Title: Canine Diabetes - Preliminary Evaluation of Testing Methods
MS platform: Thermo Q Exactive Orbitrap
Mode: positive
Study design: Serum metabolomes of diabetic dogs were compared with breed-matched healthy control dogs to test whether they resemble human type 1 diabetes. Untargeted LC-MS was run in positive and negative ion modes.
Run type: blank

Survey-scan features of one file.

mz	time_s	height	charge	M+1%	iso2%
188.0494	33	1.1e5	-	-	-
163.0294	33	1.1e5	-	-	-
165.0448	33	6.3e5	-	-	-
181.0103	33	6.1e5	-	-	-
137.0502	33	3.9e5	-	-	-
205.0285	33	3.3e5	-	-	-
96.0236	33	2.8e5	-	-	-
89.0346	33	2.4e5	-	-	-
162.9816	33	2.3e5	-	-	-
85.0098	33	2.1e5	-	-	-
156.9742	33	1.9e5	-	-	-
228.0803	33	1.7e5	-	-	-
402.9452	33	1.6e5	-	-	-
102.9966	33	1.5e5	-	-	-
185.0499	33	1.5e5	-	-	-
384.9343	33	1.4e5	-	-	-
176.9972	33	1.4e5	-	-	-
180.0080	33	1.3e5	-	-	-
217.0282	33	1.1e5	-	-	-
226.0072	33	1.0e5	-	-	-
192.0441	33	1.0e5	-	-	-
173.0146	33	8.5e4	-	-	-
163.0178	33	6.1e5	-	-	-
201.9919	33	5.5e5	-	-	-
216.0111	33	5.3e5	-	-	-
149.0138	33	5.2e5	-	-	-
209.0051	33	4.7e5	-	-	-
263.9867	33	4.4e5	-	-	-
356.9397	33	3.9e5	-	-	-
281.9972	33	3.5e5	-	-	-
254.0023	33	3.3e5	-	-	-
139.0293	33	3.2e5	-	-	-
202.9795	33	2.6e5	-	-	-
177.0335	33	2.6e5	-	-	-
264.9707	33	2.5e5	-	-	-
204.9679	33	2.2e5	-	-	-
214.0647	33	2.1e5	-	-	-
213.0445	33	2.1e5	-	-	-
72.9863	33	2.1e5	-	-	-
202.0286	33	2.0e5	-	-	-
191.0126	33	1.7e5	-	-	-
193.0285	33	1.6e5	-	-	-
131.0050	33	1.6e5	-	-	-
187.0180	33	1.4e5	-	-	-
244.0059	33	1.3e5	-	-	-
203.0490	33	1.3e5	-	-	-
205.0646	33	1.1e5	-	-	-
229.0646	33	1.1e5	-	-	-
184.0181	33	1.1e5	-	-	-
215.0488	33	9.1e4	-	-	-
179.9899	34	5.6e5	-	-	-
247.9427	34	4.3e5	-	-	-
283.2625	34	2.5e5	-	-	-
212.9635	34	2.4e5	-	-	-
181.0283	34	1.8e5	-	-	-
190.9941	34	1.7e5	-	-	-
300.9366	34	1.4e5	-	-	-
219.0439	34	1.2e5	-	-	-
155.0017	34	1.2e5	-	-	-
232.0390	34	1.2e5	-	-	-
191.0487	34	1.2e5	-	-	-
218.0234	34	1.1e5	-	-	-
220.0028	34	1.1e5	-	-	-
192.0078	34	1.0e5	-	-	-
139.0389	34	3.2e5	-	-	-
232.0211	34	1.4e5	-	-	-
141.9777	34	1.3e5	-	-	-
173.9987	34	1.2e5	-	-	-
112.0837	34	9.5e4	-	-	-
259.9651	34	1.3e5	-	-	-
208.9545	34	4.2e5	-	-	-
224.9558	34	2.9e5	-	-	-
249.9809	34	2.3e5	-	-	-
193.9887	34	2.1e5	-	-	-
216.9948	34	1.1e5	-	-	-
89.5067	34	8.6e4	-	-	-
215.9932	35	2.4e5	-	-	-
196.9613	35	1.9e5	-	-	-
111.5407	35	1.9e5	-	-	-
211.0019	35	1.4e5	-	-	-
190.0024	35	3.1e5	-	-	-
183.9877	35	2.4e5	-	-	-
171.0059	35	1.8e5	-	-	-
257.9331	35	1.3e5	-	-	-
142.0346	35	1.2e5	-	-	-
213.0178	35	1.0e5	-	-	-
168.0244	35	6.4e5	-	-	-
83.5359	35	6.2e5	-	-	-
118.9426	35	6.0e5	-	-	-
203.0335	35	5.8e5	-	-	-
91.0244	35	4.6e5	-	-	-
129.9790	35	4.4e5	-	-	-
79.5196	35	4.1e5	-	-	-
147.9895	35	3.2e5	-	-	-
114.4973	35	2.8e5	-	-	-
140.9616	35	2.8e5	-	-	-
88.5249	35	2.7e5	-	-	-
123.0402	35	2.7e5	-	-	-
91.5238	35	2.5e5	-	-	-
117.4841	35	2.3e5	-	-	-
202.9957	35	2.2e5	-	-	-
174.0240	35	2.0e5	-	-	-
128.9336	35	1.8e5	-	-	-
113.5286	35	1.6e5	-	-	-
273.9543	35	1.6e5	-	-	-
117.5417	35	1.2e5	-	-	-
109.0284	35	1.1e5	-	-	-
182.9021	35	5.9e5	-	-	-
146.0192	35	5.2e5	-	-	-
107.4759	35	3.8e5	-	-	-
118.4842	35	3.7e5	-	-	-
223.9283	35	3.1e5	-	-	-
82.0223	35	3.0e5	-	-	-
100.0244	35	2.9e5	-	-	-
132.9980	35	2.8e5	-	-	-
104.5233	35	2.7e5	-	-	-
181.9871	35	2.6e5	-	-	-
214.9169	35	2.3e5	-	-	-
109.4789	35	2.3e5	-	-	-
149.0298	35	2.3e5	-	-	-
73.5318	35	2.2e5	-	-	-
104.0303	35	2.1e5	-	-	-
129.9922	35	2.1e5	-	-	-
95.0440	35	1.8e5	-	-	-
140.0022	35	1.8e5	-	-	-
108.9875	35	1.8e5	-	-	-
82.0137	35	1.8e5	-	-	-
210.9863	35	1.8e5	-	-	-
116.4812	35	1.6e5	-	-	-
121.0351	35	1.6e5	-	-	-
130.9323	35	1.6e5	-	-	-
80.9924	35	1.5e5	-	-	-
279.9100	35	1.4e5	-	-	-
123.0135	35	1.4e5	-	-	-
271.9158	35	1.4e5	-	-	-
105.9629	35	1.3e5	-	-	-
114.5308	35	1.3e5	-	-	-
226.9530	35	1.2e5	-	-	-
205.9712	35	1.2e5	-	-	-
94.5456	35	1.1e5	-	-	-
241.9387	35	1.1e5	-	-	-
142.1225	35	8.1e4	-	-	-
91.5423	35	6.2e5	-	-	-
104.0085	35	6.1e5	-	-	-
97.9913	35	5.4e5	-	-	-
83.0372	35	4.3e5	-	-	-
156.0139	35	3.9e5	-	-	-
208.9898	35	3.8e5	-	-	-
101.5276	35	3.8e5	-	-	-
86.9927	35	3.8e5	-	-	-
136.9531	35	3.7e5	-	-	-
100.0292	35	3.5e5	-	-	-
210.9501	35	3.5e5	-	-	-
111.0202	35	3.3e5	-	-	-
232.9278	35	2.6e5	-	-	-
127.4894	35	2.5e5	-	-	-
141.0136	35	2.4e5	-	-	-
140.9956	35	2.4e5	-	-	-
255.9444	35	2.3e5	-	-	-
100.5100	35	2.2e5	-	-	-
251.9765	35	2.2e5	-	-	-
136.9946	35	2.1e5	-	-	-
178.0088	35	2.0e5	-	-	-
187.0561	35	1.8e5	-	-	-
90.0197	35	1.7e5	-	-	-
148.9432	35	1.7e5	-	-	-
138.9974	35	1.6e5	-	-	-
195.9679	35	1.6e5	-	-	-
195.9931	35	1.5e5	-	-	-
70.5142	35	1.5e5	-	-	-
108.9783	35	1.4e5	-	-	-
88.5209	35	1.3e5	-	-	-
154.9071	35	1.3e5	-	-	-
217.9889	35	1.3e5	-	-	-
100.9316	35	1.2e5	-	-	-
126.4894	35	1.2e5	-	-	-
116.5282	35	1.2e5	-	-	-
100.5292	35	1.1e5	-	-	-
181.9028	35	1.1e5	-	-	-
186.0184	35	9.9e4	-	-	-
89.4653	35	9.4e4	-	-	-
199.9963	35	5.9e5	-	-	-
98.4706	35	3.6e5	-	-	-
126.9367	35	3.3e5	-	-	-
157.9737	35	3.3e5	-	-	-
181.0561	35	3.1e5	-	-	-
176.9803	35	3.0e5	-	-	-
122.5469	35	2.9e5	-	-	-
117.9835	35	2.7e5	-	-	-
122.9977	35	2.3e5	-	-	-
81.0143	35	2.2e5	-	-	-
163.9643	35	2.2e5	-	-	-
97.5337	35	2.2e5	-	-	-
158.9711	35	2.1e5	-	-	-
145.9541	35	2.1e5	-	-	-
146.9440	35	2.0e5	-	-	-
93.0154	35	2.0e5	-	-	-
154.9924	35	1.9e5	-	-	-
116.0018	35	1.7e5	-	-	-
164.0403	35	1.6e5	-	-	-
